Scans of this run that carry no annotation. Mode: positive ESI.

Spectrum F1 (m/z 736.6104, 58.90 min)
Ion m/z,Relative intensity
184.1801,1185
294.2946,705
589.5869,469
590.5745,9999
591.5403,889
611.5929,4499
612.6943,9325
613.6959,685
692.6182,647

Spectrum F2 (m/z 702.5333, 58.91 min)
Ion m/z,Relative intensity
339.3243,2895
364.2401,9999
390.2911,596
392.2290,1030
684.6007,2507

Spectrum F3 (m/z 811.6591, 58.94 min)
Ion m/z,Relative intensity
184.0015,4570
627.6801,566
628.6679,1609
751.6455,984
752.6628,9999
793.8103,1093

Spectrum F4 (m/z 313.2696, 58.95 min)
Ion m/z,Relative intensity
95.0844,1935
97.1000,597
103.0740,278
109.0998,1351
111.1156,128
117.0895,104
123.1153,574
125.1303,82
131.1046,85
137.1308,270
151.1459,94
221.2228,121
239.2334,487
257.2439,1562
313.2694,9999

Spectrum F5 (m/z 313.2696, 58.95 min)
Ion m/z,Relative intensity
83.0506,1819
95.0696,3552
97.0786,828
109.1356,1666
111.1470,461
123.0598,1637
125.0781,1080
137.0291,1197
139.1783,704
165.1500,837
221.1817,1388
239.1755,9999
257.2147,9916

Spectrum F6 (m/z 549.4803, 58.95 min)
Ion m/z,Relative intensity
95.0844,2859
97.1000,1193
107.0842,402
109.0998,1985
111.1154,624
121.0996,1125
123.1152,1158
135.1150,1156
137.1308,637
149.1304,548
211.2024,556
237.2184,428
252.2652,1356
253.2683,595
264.2649,9999
265.2682,4882
282.2751,2005
283.2787,1000
549.4802,5434

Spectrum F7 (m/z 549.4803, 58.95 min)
Ion m/z,Relative intensity
135.1518,582
247.3067,1058
252.2659,453
264.3175,8573
265.3152,6938
284.3110,915
519.6532,2152
530.6281,1747
531.6089,9999
532.3566,832

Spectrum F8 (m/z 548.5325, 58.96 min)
Ion m/z,Relative intensity
252.2652,1338
264.2648,9999
282.2752,1865

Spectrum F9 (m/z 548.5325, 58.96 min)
Ion m/z,Relative intensity
121.1483,1531
135.0788,851
205.0342,1538
237.2220,9999
239.1685,4553
264.2862,3298
265.3311,2297
284.3254,915
297.0291,1881
518.8057,1443
530.6974,8656

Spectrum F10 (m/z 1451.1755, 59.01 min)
Ion m/z,Relative intensity
580.3986,530
706.6718,5507
718.6974,1576
719.7068,1966
720.5740,9999
732.6654,7646
733.7220,1494
734.8768,1825
746.6467,4775
760.7816,3437
774.7012,2092
786.7471,965
794.8967,962
805.9227,1636
813.5330,852
901.8285,1191
915.6309,752
932.8829,745
1347.0541,694
1393.1724,1446

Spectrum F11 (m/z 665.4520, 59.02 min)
Ion m/z,Relative intensity
440.2015,1662
441.2043,1415
495.2596,1522
496.2624,6991
497.2656,9999
552.3241,2181
553.3269,5185
609.3879,1072

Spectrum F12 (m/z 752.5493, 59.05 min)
Ion m/z,Relative intensity
361.2855,2624
364.2700,429
392.3040,9999
734.6349,1564

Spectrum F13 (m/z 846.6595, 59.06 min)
Ion m/z,Relative intensity
184.0346,1021
663.6215,1133
786.8401,1168
787.7094,9999

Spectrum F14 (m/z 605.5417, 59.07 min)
Ion m/z,Relative intensity
93.0687,1545
95.0844,9999
97.1000,5244
107.0842,1337
109.0998,6816
111.1154,2741
121.0996,4211
123.1152,2912
125.1308,447
135.1150,3796
137.1306,1344
149.1304,1817
151.1461,743
153.1253,543
163.1458,675
165.1614,670
247.2384,1265
265.2490,2468
267.2646,743
605.5419,7118

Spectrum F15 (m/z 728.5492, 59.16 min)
Ion m/z,Relative intensity
95.0843,801
109.0998,599
121.0995,476
294.3115,738
337.2692,9999
339.2845,4619
364.2563,585
365.3002,3015
390.2717,761
392.2869,1795

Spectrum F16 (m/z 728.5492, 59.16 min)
Ion m/z,Relative intensity
339.2358,1156
365.3318,2391
390.3405,1831
392.2668,9999
442.2196,571
564.7108,517
594.3732,1108
604.7310,3139
606.5714,1340
664.2666,1649
669.5425,4419
696.3359,1017
707.2294,904
709.7643,1590
710.9590,4055
718.2601,788
728.5411,3842

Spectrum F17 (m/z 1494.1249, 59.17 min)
Ion m/z,Relative intensity
605.5763,619
606.6193,818
720.6415,2030
721.6423,2007
722.6009,453
734.6730,449
746.6515,9257
747.6619,9999
748.6671,2003
760.6025,1398
761.6525,1594
772.6509,2110
773.6434,2632
774.6930,714
929.7372,718
930.7202,944
1434.1716,755

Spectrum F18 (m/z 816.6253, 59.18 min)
Ion m/z,Relative intensity
184.0043,9999
185.0834,4609
186.0244,1405
523.3540,547
552.5046,431
627.9218,572
661.8541,503
757.6536,5356
798.6281,669
816.6201,3015

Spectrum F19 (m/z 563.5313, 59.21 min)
Ion m/z,Relative intensity
113.1286,667
121.1512,2790
123.1047,3532
135.1479,9999
136.0679,954
139.0312,523
151.1526,4687
157.0910,621
163.1760,3681
165.2050,1032
177.2101,2622
179.2278,4636
181.1611,2676
184.2037,406
191.2059,8373
193.2432,1143
205.2493,3706
209.1206,812
219.2030,2369
223.2544,1964
225.2694,3713
233.2325,3340
237.2966,869
239.2653,3772
247.2946,1687
249.1864,999
251.2900,711
263.2235,2156
281.2238,7826
283.2174,897
293.2198,626
312.8025,803
321.3985,954
475.0321,517
476.5006,535

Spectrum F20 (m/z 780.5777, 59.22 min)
Ion m/z,Relative intensity
91.0530,705
93.0688,742
95.0844,1648
97.0997,807
105.0687,610
107.0843,644
109.1003,754
117.0684,460
119.0846,500
121.0994,1035
131.0843,403
135.1149,653
146.9798,9677
184.0707,9999
293.2798,1374
295.3160,583
356.2899,1081
387.2856,1221
388.2877,1766
389.2905,1614
393.2927,599
575.5361,993
597.5223,510
639.5673,1274
721.5071,2575

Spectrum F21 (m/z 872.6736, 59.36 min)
Ion m/z,Relative intensity
184.0658,5855
310.0798,1275
464.6654,3872
479.3821,1789
490.6674,1073
588.2613,5949
602.6763,5115
665.4556,4764
713.8718,3909
795.3683,7106
813.7500,7875
816.1451,9999
858.7694,3791
864.4524,9246

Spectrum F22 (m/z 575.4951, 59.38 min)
Ion m/z,Relative intensity
91.0531,450
93.0688,3335
95.0844,9999
97.0636,684
97.1000,4597
107.0842,2976
109.0998,5766
111.0791,798
111.1154,1794
121.0996,7485
123.1152,2907
135.1150,6708
137.1306,1523
139.1099,602
149.1304,2981
151.1461,555
153.1253,544
163.1459,971
177.1611,549
219.2074,707
237.2183,850
247.2384,498
264.2647,779
265.2501,602
290.2804,457
575.4952,957

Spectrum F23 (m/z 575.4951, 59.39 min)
Ion m/z,Relative intensity
117.0210,1245
121.0687,1459
135.0150,2378
149.1074,2267
191.2357,2793
219.2701,4441
221.2734,2484
223.2786,4300
235.2073,2263
237.1978,9999
245.1756,3849
263.2116,6818
285.2645,1805
295.2523,4193
313.2063,6277
321.3418,2321
322.2247,1182
352.1553,2360
481.3245,3767

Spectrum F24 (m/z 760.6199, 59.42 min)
Ion m/z,Relative intensity
184.0382,9999
614.5729,1445
636.7676,1315

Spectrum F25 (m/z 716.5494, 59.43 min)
Ion m/z,Relative intensity
184.0707,1459
313.2695,401
325.2696,502
339.2847,9999
353.3005,4411
364.2565,807
378.2717,1651

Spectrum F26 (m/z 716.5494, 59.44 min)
Ion m/z,Relative intensity
262.1054,9999
353.2597,6179
364.4319,3095
708.5049,5639

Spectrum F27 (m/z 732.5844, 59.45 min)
Ion m/z,Relative intensity
184.0190,972
192.1745,1280
292.3435,2074
478.5518,1271
586.6260,2986
587.8691,4670
608.6306,1911
609.6255,9999
613.6155,2832

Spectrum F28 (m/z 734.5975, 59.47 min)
Ion m/z,Relative intensity
184.0031,9999
184.9594,1019
589.6035,2746
611.6045,5185

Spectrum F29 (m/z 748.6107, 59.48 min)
Ion m/z,Relative intensity
184.0126,8437
185.0104,1675
186.0394,511
605.6406,951
606.6121,1656
607.5975,9999
608.2678,417

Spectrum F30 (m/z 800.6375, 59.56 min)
Ion m/z,Relative intensity
183.9790,7475
185.0730,767
507.2751,1105
547.3744,721
658.1125,532
659.6459,1125
677.6091,954
741.6938,1005
742.4244,420
757.6770,9999
758.2932,840
782.5753,915

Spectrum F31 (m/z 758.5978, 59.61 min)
Ion m/z,Relative intensity
184.0068,9999
504.3338,614
635.6694,536
699.6736,1030

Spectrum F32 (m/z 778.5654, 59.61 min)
Ion m/z,Relative intensity
91.0532,695
93.0687,815
95.0843,729
105.0685,662
107.0842,560
119.0841,770
121.0994,663
131.0838,474
133.0993,665
145.0993,410
146.9800,441
184.0703,1033
294.3113,1968
387.2840,9999
392.2872,2480

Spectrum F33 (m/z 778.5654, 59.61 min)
Ion m/z,Relative intensity
387.3486,3950
392.3086,9999
420.4995,475
637.4583,413
654.7257,774
760.6239,2534

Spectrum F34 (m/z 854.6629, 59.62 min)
Ion m/z,Relative intensity
488.3023,2154
489.3368,534
511.3019,570
513.2880,879
516.4213,441
544.5270,748
561.4166,573
569.1459,427
586.9268,635
599.9510,1190
671.8146,439
717.8025,788
766.7743,727
794.5673,418
795.5900,9999
796.5383,2568
808.7863,1280
812.6788,1883
836.7332,1119

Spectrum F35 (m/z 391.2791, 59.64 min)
Ion m/z,Relative intensity
105.0834,1222
111.0252,715
121.0989,2235
135.1385,2239
145.0289,571
151.1526,1162
161.0326,1196
163.1856,759
165.0523,1406
177.0304,597
181.0954,1826
187.2179,2320
189.1216,973
205.2380,517
215.1448,814
217.2429,1149
237.0941,421
275.1197,1835
293.2358,4475
294.3165,9608
299.1955,9999
309.2753,2717
317.2170,3982
373.3284,3747
384.8934,752
389.1125,1992

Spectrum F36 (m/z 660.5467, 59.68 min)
Ion m/z,Relative intensity
223.2202,1226
248.2126,3658
265.2705,3302
266.2873,869
288.0566,492
321.3297,9999
322.2366,1213
329.9286,579
349.4192,924
377.3599,5288
378.3887,5119
456.3045,919
585.7234,3618
586.8521,3166
642.8113,9214
648.3925,1787

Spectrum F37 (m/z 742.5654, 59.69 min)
Ion m/z,Relative intensity
95.0843,1055
97.0999,668
109.0998,879
121.0996,784
123.1153,476
135.1149,746
146.9797,3432
184.0706,9999
292.2957,663
306.3112,812
339.2846,6972
353.3003,6547
365.3000,543
367.3157,575
390.2718,1028
404.2866,1084
537.5162,1900
559.4975,615
683.4884,2075

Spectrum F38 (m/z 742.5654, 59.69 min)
Ion m/z,Relative intensity
184.1207,872
185.0121,538
446.4645,829
457.1445,449
459.2952,498
460.3755,711
538.6493,491
683.6816,9999
687.6588,596
724.5107,1172

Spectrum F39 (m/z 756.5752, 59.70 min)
Ion m/z,Relative intensity
146.9797,2483
184.0706,6562
363.2845,1769
364.2877,2849
365.2907,1409
391.3150,801
392.3190,1539
393.3219,788
551.5322,3779
573.5171,1144
615.5591,512
697.5043,9999
756.5775,2951

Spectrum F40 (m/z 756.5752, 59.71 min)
Ion m/z,Relative intensity
184.0112,732
292.2764,542
611.7024,886
631.5378,564
633.3199,6005
634.1511,544
635.7916,870
659.6455,2844
685.6600,929
697.6608,9999
698.7924,1991
737.1952,874
738.7485,781
751.4285,550

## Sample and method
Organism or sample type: Homo sapiens
Instrument: LTQ Orbitrap Velos
Preparation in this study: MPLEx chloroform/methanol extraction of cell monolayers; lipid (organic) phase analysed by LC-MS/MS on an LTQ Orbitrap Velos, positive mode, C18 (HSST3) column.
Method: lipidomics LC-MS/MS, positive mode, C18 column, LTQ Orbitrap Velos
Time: 7 h
Material: cultured lung cells, lipid extract
Treatment: pandemic H1N1 influenza virus (Cal04)
Strain: Calu-3
Extract: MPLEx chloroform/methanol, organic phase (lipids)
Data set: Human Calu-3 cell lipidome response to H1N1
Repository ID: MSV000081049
